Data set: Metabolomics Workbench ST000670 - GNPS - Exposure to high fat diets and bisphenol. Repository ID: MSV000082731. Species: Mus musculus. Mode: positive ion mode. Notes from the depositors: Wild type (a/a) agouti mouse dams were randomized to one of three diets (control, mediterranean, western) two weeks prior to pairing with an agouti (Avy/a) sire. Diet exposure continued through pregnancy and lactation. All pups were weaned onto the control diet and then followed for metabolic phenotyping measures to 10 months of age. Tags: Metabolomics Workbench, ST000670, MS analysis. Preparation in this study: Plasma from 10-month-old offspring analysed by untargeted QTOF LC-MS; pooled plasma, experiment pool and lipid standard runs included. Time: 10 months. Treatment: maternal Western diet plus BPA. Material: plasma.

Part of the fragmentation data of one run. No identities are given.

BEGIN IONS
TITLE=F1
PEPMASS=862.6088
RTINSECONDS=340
184.073 128
804.555 901
829.585 999
862.608 211
END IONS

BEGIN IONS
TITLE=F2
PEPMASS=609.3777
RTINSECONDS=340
59.062 283
59.088 27
184.070 25
327.081 297
383.140 527
439.203 769
493.695 41
495.268 391
551.332 622
609.382 999
END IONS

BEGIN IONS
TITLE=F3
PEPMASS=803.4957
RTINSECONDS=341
219.175 999
220.178 757
221.181 187
730.470 31
780.555 93
786.534 301
END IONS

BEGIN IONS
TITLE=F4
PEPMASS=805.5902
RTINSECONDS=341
184.074 999
185.077 102
219.175 55
220.178 70
221.180 35
802.980 32
END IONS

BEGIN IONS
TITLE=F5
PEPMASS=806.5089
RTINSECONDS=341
184.074 999
185.076 184
186.078 39
219.174 38
370.174 47
588.340 51
803.975 39
END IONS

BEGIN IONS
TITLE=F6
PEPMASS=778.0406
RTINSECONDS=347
146.982 100
184.074 999
573.488 186
595.471 800
719.463 922
756.554 819
757.559 287
758.559 148
776.048 51
END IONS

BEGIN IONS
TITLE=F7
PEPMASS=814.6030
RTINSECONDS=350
184.073 178
756.557 999
780.556 49
781.559 50
814.606 262
END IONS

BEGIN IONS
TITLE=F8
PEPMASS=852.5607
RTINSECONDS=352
184.074 220
669.486 166
793.479 135
830.571 450
852.552 999
END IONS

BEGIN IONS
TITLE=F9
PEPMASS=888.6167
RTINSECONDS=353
184.073 113
341.305 90
342.309 40
627.535 607
628.538 999
830.571 983
888.619 174
END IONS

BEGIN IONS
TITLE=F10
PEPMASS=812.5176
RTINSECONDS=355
184.073 70
542.492 221
627.537 171
666.485 369
671.505 156
725.559 999
END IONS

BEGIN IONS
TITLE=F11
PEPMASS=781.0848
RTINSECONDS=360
184.074 999
185.076 67
756.549 30
768.555 694
END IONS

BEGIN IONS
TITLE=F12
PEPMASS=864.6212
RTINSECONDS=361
184.073 158
806.571 999
818.569 307
864.622 209
END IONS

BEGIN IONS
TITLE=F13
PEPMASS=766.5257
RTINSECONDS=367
184.073 496
756.554 999
END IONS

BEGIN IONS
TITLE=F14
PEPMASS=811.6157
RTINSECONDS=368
184.074 258
185.076 44
186.078 40
794.571 999
END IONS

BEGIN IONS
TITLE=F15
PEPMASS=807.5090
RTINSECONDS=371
86.098 35
125.000 84
184.073 999
184.864 40
184.960 67
185.075 295
804.987 223
END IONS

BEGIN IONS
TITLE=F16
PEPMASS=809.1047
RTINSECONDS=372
184.074 999
185.076 219
186.078 89
807.569 49
END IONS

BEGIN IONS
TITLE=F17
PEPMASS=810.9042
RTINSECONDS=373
184.073 999
185.076 292
186.078 179
END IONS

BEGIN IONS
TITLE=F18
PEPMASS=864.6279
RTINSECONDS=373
184.073 109
806.565 103
810.589 999
811.586 63
END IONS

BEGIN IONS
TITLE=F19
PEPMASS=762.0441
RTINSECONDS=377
125.000 41
184.073 999
185.076 286
186.077 143
759.572 277
END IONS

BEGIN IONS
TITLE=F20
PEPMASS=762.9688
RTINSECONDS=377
184.073 999
185.076 471
186.077 409
187.080 81
759.572 96
760.139 37
END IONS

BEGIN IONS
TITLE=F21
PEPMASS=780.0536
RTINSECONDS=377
184.073 534
185.075 104
186.077 55
597.483 52
721.479 49
758.568 344
759.572 501
760.575 238
761.580 216
762.579 999
763.584 90
END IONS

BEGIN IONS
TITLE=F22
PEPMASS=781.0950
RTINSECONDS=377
146.981 35
184.073 999
185.076 130
186.079 34
502.331 33
575.496 72
576.504 35
597.483 191
598.486 40
721.475 189
722.485 93
758.567 550
759.093 37
759.570 885
760.576 505
761.576 240
762.581 653
763.593 44
END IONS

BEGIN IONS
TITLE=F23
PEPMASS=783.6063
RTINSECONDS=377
125.000 61
184.073 999
184.961 50
185.076 272
781.067 134
END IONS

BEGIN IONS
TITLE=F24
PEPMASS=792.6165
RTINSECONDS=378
184.073 473
185.077 80
186.077 46
758.568 176
759.572 164
782.572 33
783.575 75
784.576 107
785.579 999
END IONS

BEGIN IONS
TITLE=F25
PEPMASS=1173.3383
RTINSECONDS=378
184.073 313
758.570 384
759.574 280
760.580 45
780.557 47
782.571 224
783.572 175
784.578 99
785.575 260
792.590 999
804.551 41
805.549 38
806.561 31
808.586 299
809.587 273
810.585 56
END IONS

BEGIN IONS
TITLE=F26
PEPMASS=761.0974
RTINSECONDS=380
124.999 33
184.073 999
185.076 309
186.078 159
END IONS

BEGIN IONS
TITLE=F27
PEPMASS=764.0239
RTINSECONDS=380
184.073 100
185.076 36
579.533 191
623.503 999
760.576 106
761.578 175
END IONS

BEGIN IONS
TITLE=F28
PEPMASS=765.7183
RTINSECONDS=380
579.534 210
580.537 207
623.502 374
624.507 999
625.512 38
END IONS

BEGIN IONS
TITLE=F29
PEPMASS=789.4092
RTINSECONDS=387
125.000 48
184.073 999
185.076 43
186.077 41
522.357 37
784.584 638
END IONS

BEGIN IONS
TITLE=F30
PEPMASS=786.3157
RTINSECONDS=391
125.000 33
184.074 999
185.076 323
186.078 120
782.569 33
784.071 70
END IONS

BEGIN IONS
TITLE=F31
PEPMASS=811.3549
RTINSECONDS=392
184.074 999
185.077 222
186.078 99
796.586 128
808.999 51
END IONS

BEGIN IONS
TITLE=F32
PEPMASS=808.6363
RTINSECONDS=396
86.098 36
125.000 82
184.074 999
184.859 78
184.960 74
185.067 74
185.168 57
496.340 60
552.346 32
805.998 247
END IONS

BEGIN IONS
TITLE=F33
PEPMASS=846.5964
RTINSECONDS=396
125.000 31
184.074 908
185.076 108
186.078 44
810.597 999
846.601 819
END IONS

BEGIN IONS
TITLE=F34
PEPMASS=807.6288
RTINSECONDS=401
184.074 999
185.076 53
624.505 32
748.496 40
768.592 176
END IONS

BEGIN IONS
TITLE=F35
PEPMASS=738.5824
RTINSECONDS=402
184.073 156
185.077 67
186.078 72
266.282 56
279.268 36
361.274 526
364.260 245
484.281 45
583.510 177
706.521 35
724.527 999
738.582 842
END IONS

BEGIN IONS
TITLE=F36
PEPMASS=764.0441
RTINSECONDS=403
124.999 40
184.073 999
185.076 276
186.078 211
187.080 30
579.536 47
760.582 188
END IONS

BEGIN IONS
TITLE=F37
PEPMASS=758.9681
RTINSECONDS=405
184.074 999
185.076 51
END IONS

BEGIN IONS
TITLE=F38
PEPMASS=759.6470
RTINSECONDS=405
184.074 999
185.077 51
END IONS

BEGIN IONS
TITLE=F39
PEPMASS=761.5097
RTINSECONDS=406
86.098 39
125.000 95
184.073 999
184.852 31
184.863 47
184.960 80
185.075 319
496.340 32
497.343 42
759.152 212
END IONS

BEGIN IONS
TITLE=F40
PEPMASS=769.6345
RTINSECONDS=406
184.074 621
185.076 61
626.524 34
628.537 76
760.587 999
761.590 992
762.592 141
767.566 49
END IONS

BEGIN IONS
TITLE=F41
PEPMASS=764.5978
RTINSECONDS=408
184.073 212
185.076 86
186.077 70
187.081 12
579.534 26
762.591 124
764.597 999
END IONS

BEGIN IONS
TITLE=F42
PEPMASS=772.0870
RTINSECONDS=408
184.073 778
185.076 71
186.078 55
579.532 32
723.488 33
760.583 213
761.584 269
762.595 36
763.591 62
764.598 999
END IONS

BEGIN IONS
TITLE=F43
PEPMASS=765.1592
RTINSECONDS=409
125.000 46
184.072 999
185.076 444
186.077 566
187.080 187
188.080 45
579.531 150
580.536 407
624.509 49
END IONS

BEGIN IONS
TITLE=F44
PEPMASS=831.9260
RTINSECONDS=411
184.073 410
649.516 168
651.533 302
773.507 200
792.586 999
810.599 599
811.602 624
812.606 141
END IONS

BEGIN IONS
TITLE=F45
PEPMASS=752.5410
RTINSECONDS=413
337.274 311
362.279 44
363.282 47
390.279 170
585.524 482
611.539 936
726.543 999
END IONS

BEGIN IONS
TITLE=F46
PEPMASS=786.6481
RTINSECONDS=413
86.097 40
125.000 96
184.073 999
184.851 33
184.862 57
184.959 88
185.065 85
185.167 70
502.328 32
524.370 78
603.533 33
784.083 258
END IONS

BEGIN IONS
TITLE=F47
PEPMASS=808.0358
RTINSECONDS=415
184.073 723
185.076 58
625.517 110
749.510 139
786.600 746
787.605 999
788.608 443
789.609 37
END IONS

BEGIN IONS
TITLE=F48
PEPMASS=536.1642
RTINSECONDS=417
149.044 96
167.054 149
223.063 87
225.047 55
239.093 56
281.050 166
299.060 999
344.973 137
359.032 98
415.037 238
415.063 41
503.110 456
519.138 391
536.165 984
END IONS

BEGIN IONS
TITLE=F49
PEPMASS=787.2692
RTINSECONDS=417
86.098 42
125.000 87
184.073 999
184.960 59
185.075 211
784.083 36
784.587 37
785.084 132
END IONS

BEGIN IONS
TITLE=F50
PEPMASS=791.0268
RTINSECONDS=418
125.000 47
184.073 999
185.076 259
186.077 115
786.605 53
787.603 728
END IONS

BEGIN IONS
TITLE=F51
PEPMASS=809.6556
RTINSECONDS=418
184.073 999
626.521 38
750.511 51
786.601 61
787.608 32
790.613 154
791.618 45
809.647 297
END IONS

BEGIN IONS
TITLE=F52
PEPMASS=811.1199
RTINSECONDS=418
125.000 53
184.074 999
185.076 143
809.006 62
END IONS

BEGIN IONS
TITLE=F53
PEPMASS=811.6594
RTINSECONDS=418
125.000 54
184.074 999
184.961 46
185.076 277
809.008 145
END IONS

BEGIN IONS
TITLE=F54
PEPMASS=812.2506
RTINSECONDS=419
125.000 36
184.074 999
185.076 230
186.078 61
810.009 64
END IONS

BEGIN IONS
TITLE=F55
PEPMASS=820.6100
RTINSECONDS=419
184.073 404
185.076 39
786.599 25
787.605 28
810.602 22
811.606 64
812.612 379
813.620 21
820.622 999
END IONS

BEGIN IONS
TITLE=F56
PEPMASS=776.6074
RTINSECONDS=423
184.073 141
185.076 34
186.078 12
341.304 57
387.289 100
390.276 47
627.534 321
635.539 37
768.553 50
776.604 999
END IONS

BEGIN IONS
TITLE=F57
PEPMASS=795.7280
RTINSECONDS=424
184.073 738
185.076 74
653.548 54
654.553 776
784.585 117
785.587 426
786.600 976
787.604 999
788.607 160
END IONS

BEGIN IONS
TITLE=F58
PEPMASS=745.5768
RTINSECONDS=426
184.073 50
603.536 151
604.540 999
END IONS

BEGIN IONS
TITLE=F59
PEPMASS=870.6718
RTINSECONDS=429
184.073 250
652.532 56
776.528 57
812.615 999
835.600 579
836.616 401
870.667 224
END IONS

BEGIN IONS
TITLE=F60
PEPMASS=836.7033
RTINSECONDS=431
125.000 59
184.073 999
184.961 51
185.069 48
524.371 40
824.613 34
833.938 182
END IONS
